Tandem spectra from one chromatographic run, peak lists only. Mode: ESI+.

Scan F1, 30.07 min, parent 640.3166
100.046 100
136.058 17
573.243 14
281.054 10
143.073 8
439.174 6
181.088 6
155.102 6
577.354 5
563.377 5
354.863 5
159.086 5
457.742 5
163.192 5
326.184 4
344.147 4

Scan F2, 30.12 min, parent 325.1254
202.904 100
220.125 24
164.871 21
108.959 17
214.862 13
103.040 10
240.290 7
294.837 5
203.079 5
136.817 5
147.956 4
178.876 4

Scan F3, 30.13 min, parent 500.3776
107.081 100
342.802 63
145.107 48
189.045 41
178.957 32
116.090 25
307.902 21
193.155 20
439.203 18
155.063 15
136.064 15
364.778 14
377.021 12
431.110 11
265.114 10
383.081 9
169.854 8
231.240 8
198.967 7
235.184 7
394.026 7
270.078 7

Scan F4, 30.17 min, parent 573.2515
573.249 100
343.138 19
271.112 6
501.234 5
344.138 5
253.105 3
180.080 2
502.236 2
485.207 2
125.094 2
503.235 2
181.084 2
281.091 1
369.130 1
343.232 1
184.970 1
344.825 1
481.171 1
149.059 1
412.106 1

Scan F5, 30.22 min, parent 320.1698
100.050 100
229.843 54
202.915 48
101.046 47
125.054 44
121.023 27
157.991 24
193.057 24
217.070 18
136.929 18
135.045 17
180.026 17
165.068 11
200.057 11
109.944 9
219.096 8
287.860 8
242.118 7
105.070 7
188.936 6
203.095 6
180.868 6

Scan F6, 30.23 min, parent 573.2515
573.252 100
343.133 44
501.230 13
485.196 8
344.139 6
502.231 6
325.114 5
271.118 3
501.943 3
527.143 3
475.225 2
225.071 2

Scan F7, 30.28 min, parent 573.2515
573.249 100
343.134 34
501.227 12
503.227 4
189.041 4
271.109 4
136.058 3
344.139 3
325.118 3
152.037 2
125.060 2
504.220 2
502.219 2
326.130 2
517.201 2
221.048 2
345.146 2
485.200 2
289.043 2

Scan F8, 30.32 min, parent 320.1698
100.048 100
144.994 17
105.069 14
202.917 10
184.924 10
135.036 10
160.965 9
114.975 8
233.262 7
185.055 7
212.125 6
101.059 6
174.887 6

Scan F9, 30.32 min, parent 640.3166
100.048 100
129.102 14
259.098 11
165.096 11
321.176 10
101.051 7
563.365 7
100.083 6
374.783 6
538.243 5
283.200 5
573.243 5
200.075 4
350.926 4
140.064 4

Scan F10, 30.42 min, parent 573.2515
573.252 100
343.135 33
501.235 11
344.140 5
271.111 5
502.224 3
272.116 3
325.134 3
345.131 2
289.122 2
290.109 2
457.194 2
502.166 2
503.250 2
496.717 1
245.111 1

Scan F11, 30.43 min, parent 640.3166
100.048 100
136.063 25
157.100 16
475.160 15
563.387 15
133.089 13
143.065 11
501.227 9
432.173 9
291.099 9
311.167 8
163.077 7
290.995 7
386.236 7
274.113 6
584.248 6
100.009 6
159.080 5
255.154 5
129.094 5
100.140 5
468.951 4

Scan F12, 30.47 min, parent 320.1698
100.047 100
125.063 44
154.099 23
202.902 19
209.097 19
190.911 18
124.954 17
109.979 16
206.815 15
261.096 10
229.109 8
194.864 7
209.136 7
262.157 6
100.096 5
160.850 5
240.024 4
100.992 4
122.895 4
202.948 4
262.305 4

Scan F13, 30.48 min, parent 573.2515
573.249 100
343.136 39
501.226 14
502.235 7
271.113 6
325.123 3
344.133 2
329.195 2
485.195 2
254.093 2
272.124 2
465.082 2
414.184 2

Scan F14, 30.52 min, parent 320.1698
100.048 100
160.861 29
103.061 22
121.094 20
101.045 18
123.041 18
294.071 17
227.135 17
228.072 17
182.925 16
220.907 14
144.920 12
141.070 10
176.102 10
102.948 10
128.027 9
202.908 8
144.091 6
184.000 5
119.130 5

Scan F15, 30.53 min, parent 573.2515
573.250 100
343.134 42
344.136 15
501.227 11
271.113 9
457.198 4
255.125 3
485.200 2
100.042 2
253.097 2
396.128 2

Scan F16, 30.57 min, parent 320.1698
100.048 100
101.056 20
286.201 18
154.076 16
261.083 11
144.907 10
142.073 9
128.060 8
202.910 7
195.118 5
123.073 5

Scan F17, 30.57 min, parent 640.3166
100.047 100
136.056 19
129.096 14
265.091 11
101.049 11
164.944 10
156.070 8
501.227 8
270.285 8
509.200 7
211.127 7
225.021 6
464.187 6
273.058 6
516.733 6
355.141 6
285.207 6

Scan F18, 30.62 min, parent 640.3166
100.047 100
136.059 32
428.026 16
147.078 13
373.137 13
143.068 13
111.048 12
149.097 11
101.049 11
392.218 11
573.182 9
405.199 7
573.232 7
343.136 7
105.063 7
288.108 6
583.245 5
301.120 5
105.085 5
188.148 5
378.143 5
324.120 5

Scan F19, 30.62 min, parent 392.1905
136.056 100
100.047 94
153.885 51
212.858 40
182.956 38
155.031 31
105.006 29
272.985 27
143.894 26
294.844 23
234.827 23
259.006 22
102.930 20
313.978 17
335.147 16
364.909 16
184.900 14
159.062 14
200.892 14
173.101 9
215.133 9
233.781 8

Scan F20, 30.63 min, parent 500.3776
117.091 100
249.893 48
317.048 38
283.148 29
283.110 28
201.146 25
110.974 20
101.091 19
337.197 15
266.129 13
193.099 13
321.785 12
117.139 11
194.115 10
250.175 10
113.079 10
312.044 9
265.103 9
113.054 8
289.142 7
166.018 6
256.806 6

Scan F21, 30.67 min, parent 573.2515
573.255 100
343.135 41
501.231 16
344.138 5
502.230 4
485.195 4
272.119 3
271.106 3
234.859 2
290.120 2
459.226 2
115.070 2
183.966 2
325.122 2
315.145 2
127.071 2

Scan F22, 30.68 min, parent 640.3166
100.046 100
143.066 27
101.047 21
311.822 17
254.015 16
125.057 12
230.891 11
117.059 11
459.223 9
142.058 9
277.137 8
171.144 8
311.149 8
144.075 8
205.040 7
567.023 7
626.292 7
428.041 6
216.252 6
338.163 5
129.099 5
636.328 5

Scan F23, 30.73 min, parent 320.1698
100.049 100
156.086 32
159.110 28
268.080 27
109.094 26
141.032 24
256.824 19
188.938 15
272.933 14
287.063 14
246.878 10
107.096 10
161.048 9
166.091 9
273.057 8
155.073 8
177.051 6
138.025 6
134.929 6
101.055 6
111.005 6
145.005 4

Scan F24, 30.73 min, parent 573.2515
573.250 100
343.136 31
501.219 14
344.127 5
271.116 5
502.228 5
345.135 4
413.173 4
325.127 3
173.098 3
297.087 3
289.109 3
101.058 3
225.080 2
209.090 1
207.031 1
457.206 1
346.823 1

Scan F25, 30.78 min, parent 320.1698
100.047 100
125.060 44
225.966 19
202.906 17
162.969 16
111.077 15
180.085 10
145.066 10
122.030 8
147.036 7
174.964 6
243.024 6
158.103 6
156.909 4
291.909 4

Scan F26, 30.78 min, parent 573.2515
573.251 100
343.137 25
501.227 18
502.237 6
325.123 6
253.105 4
344.142 4
271.123 3
485.200 3
238.071 2
477.126 2
371.181 2
263.104 1
345.144 1
101.057 1
313.119 1
256.076 1
290.134 1
209.072 1
437.242 1
344.720 1
413.183 1

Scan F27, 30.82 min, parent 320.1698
100.047 100
125.061 55
202.910 28
114.019 23
205.051 16
129.071 13
116.074 12
101.005 10
310.226 9
129.043 9
184.898 8
145.022 7
188.927 7
156.960 7
220.920 5
130.084 5
188.971 5
130.868 5
252.951 5
129.908 4
310.155 4

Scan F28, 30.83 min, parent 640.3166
100.045 100
136.055 31
143.072 21
101.048 18
573.252 17
172.073 12
403.171 7
625.249 7
312.103 7
271.025 7
201.099 5
283.018 5
100.905 5
425.254 5

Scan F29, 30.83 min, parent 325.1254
184.895 100
122.977 79
136.921 59
102.088 48
202.903 34
227.867 33
122.025 26
135.074 22
244.862 19
157.101 18
184.960 9
160.893 9
156.090 8
128.866 8
202.949 8
200.810 7
185.060 6
225.953 6
236.837 6
152.899 5
119.124 5
150.939 5

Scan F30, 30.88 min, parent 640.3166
100.047 100
430.038 17
111.043 10
136.060 9
113.058 8
335.199 8
161.088 8
624.346 6
556.850 6
363.821 6
573.232 6
100.100 5
359.802 5
435.188 4
133.084 4

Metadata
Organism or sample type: Homo sapiens
MS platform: 6530 QTOF
Time: 2 h
Study: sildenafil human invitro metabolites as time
